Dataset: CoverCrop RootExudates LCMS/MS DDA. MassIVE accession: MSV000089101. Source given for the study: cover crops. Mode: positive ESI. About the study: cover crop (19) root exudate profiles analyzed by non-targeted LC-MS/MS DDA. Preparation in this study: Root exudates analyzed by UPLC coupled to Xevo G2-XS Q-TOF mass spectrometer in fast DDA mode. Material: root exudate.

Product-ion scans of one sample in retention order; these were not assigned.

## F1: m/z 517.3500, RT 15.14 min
Major (> 15 %) at m/z 124.041, 135.077, 203.073, 217.080, 279.111, 279.126, 291.916, 315.141, 425.697, 476.296, 508.433, 517.356.

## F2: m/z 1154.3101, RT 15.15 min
Major (> 15 %) at m/z 896.942, 1154.297.
Minor (≤ 15 %) at m/z 292.716, 395.012, 987.765.

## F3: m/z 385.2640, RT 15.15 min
Major (> 15 %) at m/z 95.083, 136.051, 138.066, 161.020, 163.075, 225.110, 269.067, 297.719, 326.024, 326.962, 326.976, 329.262, 345.169.

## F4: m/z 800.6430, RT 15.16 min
Major (> 15 %) at m/z 800.635.
Minor (≤ 15 %) at m/z 236.121, 281.045, 338.004, 415.034, 455.905, 469.165, 487.225, 604.417, 718.978.

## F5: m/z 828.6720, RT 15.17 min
Major (> 15 %) at m/z 828.672.
Minor (≤ 15 %) at m/z 205.130, 245.110, 265.161, 508.245, 523.201, 531.323, 540.192, 616.504, 677.250, 749.063, 767.625, 771.875, 782.648, 809.070.

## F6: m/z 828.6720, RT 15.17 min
Major (> 15 %) at m/z 828.663.
Minor (≤ 15 %) at m/z 117.091, 275.126, 549.253, 618.576, 653.781, 676.033, 746.973, 815.554.

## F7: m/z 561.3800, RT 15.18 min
Major (> 15 %) at m/z 147.061, 156.990, 245.122, 365.052, 439.811, 460.185, 475.288, 502.308, 541.670.

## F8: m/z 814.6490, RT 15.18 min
Major (> 15 %) at m/z 814.639.
Minor (≤ 15 %) at m/z 159.138, 250.140, 258.901, 405.135, 417.998, 484.967, 531.413, 705.547, 746.626, 768.597, 797.774.

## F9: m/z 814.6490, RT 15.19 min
Major (> 15 %) at m/z 814.651.
Minor (≤ 15 %) at m/z 226.953, 249.175, 267.162, 341.185, 533.358, 594.026, 606.996, 706.534, 733.960, 769.570, 769.664, 786.310, 786.458, 799.976.

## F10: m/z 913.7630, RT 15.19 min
Major (> 15 %) at m/z 913.760.
Minor (≤ 15 %) at m/z 273.143, 342.212, 615.493, 698.429, 705.797, 868.202.

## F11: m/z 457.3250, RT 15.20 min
Major (> 15 %) at m/z 180.109, 189.051, 195.159, 217.045, 247.093, 262.098, 277.162, 324.261, 399.294, 448.756.

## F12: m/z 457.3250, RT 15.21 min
Major (> 15 %) at m/z 117.066, 327.975, 365.185.

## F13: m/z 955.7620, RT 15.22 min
Major (> 15 %) at m/z 955.759.
Minor (≤ 15 %) at m/z 207.127, 243.176, 565.444, 641.314, 657.486, 697.045, 702.970, 804.663, 816.551, 830.906, 881.819, 913.489, 915.014.

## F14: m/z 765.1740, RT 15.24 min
Major (> 15 %) at m/z 765.183.
Minor (≤ 15 %) at m/z 155.188, 195.090, 209.037, 210.159, 214.131, 225.088, 281.070, 549.379, 567.897, 606.895.

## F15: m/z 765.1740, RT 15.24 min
Major (> 15 %) at m/z 765.182.
Minor (≤ 15 %) at m/z 210.984, 259.095, 269.168, 306.202, 347.206, 464.349, 487.302, 496.154, 509.296, 549.362, 567.624, 570.002, 588.470, 656.870, 683.988.

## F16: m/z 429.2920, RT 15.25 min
Major (> 15 %) at m/z 152.077, 175.038, 198.088, 261.133, 285.119.

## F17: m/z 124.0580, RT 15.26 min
Major (> 15 %) at m/z 66.033, 83.060, 84.063, 95.060, 107.060, 107.069, 108.066.

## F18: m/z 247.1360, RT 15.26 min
Major (> 15 %) at m/z 124.086.
Minor (≤ 15 %) at m/z 83.062, 107.060, 125.093, 134.073, 141.006, 141.016, 148.076, 148.082, 148.093, 148.099, 160.035, 165.115, 166.126, 201.047, 203.157, 207.032, 210.754, 247.132.

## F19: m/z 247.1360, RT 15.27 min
Major (> 15 %) at m/z 124.088.
Minor (≤ 15 %) at m/z 70.065, 83.062, 107.060, 125.080, 125.093, 148.088, 149.094, 165.116, 165.141, 173.059, 189.116, 201.036, 202.167, 231.046, 232.078.

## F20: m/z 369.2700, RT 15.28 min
Major (> 15 %) at m/z 164.073, 193.123, 213.021, 217.069, 221.119, 240.183, 249.141, 309.180, 328.160.

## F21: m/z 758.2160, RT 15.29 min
Major (> 15 %) at m/z 147.072, 221.087, 281.051, 282.052, 355.071, 429.083, 429.099, 503.110, 504.108, 758.215.
Minor (≤ 15 %) at m/z 279.714, 295.098, 295.109, 341.018, 342.035, 356.070, 370.110, 409.833, 415.042, 430.083, 430.105, 440.995.

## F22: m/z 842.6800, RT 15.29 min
Major (> 15 %) at m/z 369.042, 646.555, 677.979, 689.390, 689.494, 757.368, 806.921, 814.478, 817.953.

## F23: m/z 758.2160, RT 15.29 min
Major (> 15 %) at m/z 221.091, 281.054, 282.047, 429.095, 503.108, 504.111.
Minor (≤ 15 %) at m/z 147.065, 221.077, 282.062, 295.098, 295.113, 296.100, 341.017, 341.037, 355.068, 415.027, 415.052, 429.074, 430.091, 503.124, 505.123, 715.370.

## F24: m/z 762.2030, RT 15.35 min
Major (> 15 %) at m/z 147.065, 148.064, 221.037, 281.049, 282.046, 283.049, 283.066, 284.050, 298.971, 305.873, 357.073, 419.045, 431.087, 431.103, 432.083, 506.092, 507.329, 554.372, 596.459, 642.470, 679.950, 720.876.

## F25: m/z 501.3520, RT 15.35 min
Major (> 15 %) at m/z 127.070, 135.084, 229.088, 229.924, 237.034, 277.160, 295.176, 351.070, 370.716, 387.230.

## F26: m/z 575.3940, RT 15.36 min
Major (> 15 %) at m/z 116.057, 254.983, 261.034, 261.148, 311.160, 387.177, 405.270, 447.837, 507.197, 534.955, 557.399.

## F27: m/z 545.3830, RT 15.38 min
Major (> 15 %) at m/z 135.078, 291.109, 461.061, 517.480.

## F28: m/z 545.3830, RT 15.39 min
Major (> 15 %) at m/z 64.986, 140.076, 162.011, 179.024, 333.193, 341.079, 364.194, 418.783.

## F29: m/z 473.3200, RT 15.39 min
Major (> 15 %) at m/z 107.971, 184.886, 207.014, 341.762, 347.151, 446.250, 447.263, 473.315.

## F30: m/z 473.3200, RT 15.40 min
Major (> 15 %) at m/z 473.316.
Minor (≤ 15 %) at m/z 185.025, 201.127, 202.991, 338.138, 414.287.
